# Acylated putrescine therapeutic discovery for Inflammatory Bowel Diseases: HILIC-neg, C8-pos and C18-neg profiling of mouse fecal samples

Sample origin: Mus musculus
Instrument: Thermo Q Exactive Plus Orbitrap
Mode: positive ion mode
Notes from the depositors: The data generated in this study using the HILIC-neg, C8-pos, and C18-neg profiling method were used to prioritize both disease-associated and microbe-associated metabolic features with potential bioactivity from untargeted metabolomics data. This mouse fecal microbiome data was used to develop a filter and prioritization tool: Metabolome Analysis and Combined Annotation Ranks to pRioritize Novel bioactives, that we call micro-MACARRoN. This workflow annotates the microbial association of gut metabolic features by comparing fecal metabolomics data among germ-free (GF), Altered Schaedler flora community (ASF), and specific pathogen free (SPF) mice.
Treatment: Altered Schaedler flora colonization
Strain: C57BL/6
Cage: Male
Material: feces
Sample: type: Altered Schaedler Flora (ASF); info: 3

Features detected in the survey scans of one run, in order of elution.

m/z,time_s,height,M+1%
551.212,311,2.7e5,-
776.554,311,2.3e5,-
534.032,311,2.3e5,-
387.326,312,1.1e6,-
371.295,312,6.0e5,-
607.440,312,4.3e5,-
708.506,312,3.9e5,-
583.324,312,1.1e6,-
601.335,312,9.3e5,-
629.954,312,7.3e5,-
413.306,312,6.3e5,-
726.603,312,4.9e5,-
548.371,312,7.7e5,-
728.604,312,1.0e6,-
483.364,312,6.6e5,-
760.533,312,6.2e5,-
416.240,312,5.1e5,-
607.941,313,4.7e5,-
709.510,313,8.6e5,-
1044.794,313,8.6e5,-
338.341,313,7.9e5,-
327.309,314,1.2e6,-
712.514,314,1.3e6,-
685.030,315,1.4e6,-
707.503,315,1.3e6,-
747.519,316,8.6e5,-
289.274,316,7.9e5,-
356.275,316,1.1e6,-
689.583,316,8.4e5,-
429.373,316,7.7e5,-
1043.788,316,1.4e6,-
443.315,317,6.9e5,-
357.280,317,1.3e6,-
669.547,317,9.3e5,-
408.368,317,4.8e5,-
799.038,317,3.4e5,-
497.240,318,3.5e5,-
813.502,318,5.4e5,-
430.255,318,3.3e5,-
482.324,318,7.8e5,-
700.590,318,1.3e6,34
421.253,318,1.3e6,-
483.224,318,7.0e5,-
533.028,318,5.1e5,-
452.394,319,4.0e5,-
371.295,319,7.5e5,-
397.273,319,4.4e5,-
551.211,319,3.4e5,-
553.379,319,3.8e5,-
392.286,319,3.2e5,-
708.543,319,2.5e5,-
533.381,319,2.3e5,-
387.326,320,1.2e6,-
702.499,320,5.7e5,50
538.703,320,3.9e5,-
518.705,320,3.9e5,-
584.473,320,3.2e5,-
489.020,320,3.0e5,-
677.552,320,2.9e5,-
247.242,320,1.1e6,24
711.593,320,1.1e6,-
283.263,320,9.2e5,-
726.604,320,7.0e5,-
480.316,320,6.6e5,-
738.606,320,4.1e5,-
422.256,320,2.3e5,-
680.988,320,7.4e5,44
485.271,320,4.1e5,-
303.289,320,2.3e5,-
393.336,320,9.8e5,34
735.576,320,3.7e5,-
659.476,320,3.5e5,-
489.354,320,3.1e5,-
717.459,320,2.9e5,-
474.679,320,2.9e5,-
364.342,320,2.9e5,-
553.714,320,2.7e5,-
388.341,321,1.2e6,28
467.279,321,4.3e5,-
747.027,321,4.2e5,-
289.293,321,4.0e5,-
399.327,321,3.4e5,-
496.421,321,3.2e5,-
507.364,321,2.9e5,-
468.282,321,2.5e5,-
724.512,321,5.0e5,92
703.001,321,4.8e5,-
666.564,321,4.4e5,-
951.694,321,2.6e5,-
658.975,321,4.9e5,37
533.046,321,3.1e5,-
680.486,321,1.0e6,-
506.360,321,9.3e5,-
414.338,321,6.6e5,-
636.460,321,3.7e5,90
427.389,321,3.4e5,-
508.377,322,5.5e5,29
400.322,322,9.2e5,25
658.473,322,7.3e5,-
743.561,322,5.2e5,57
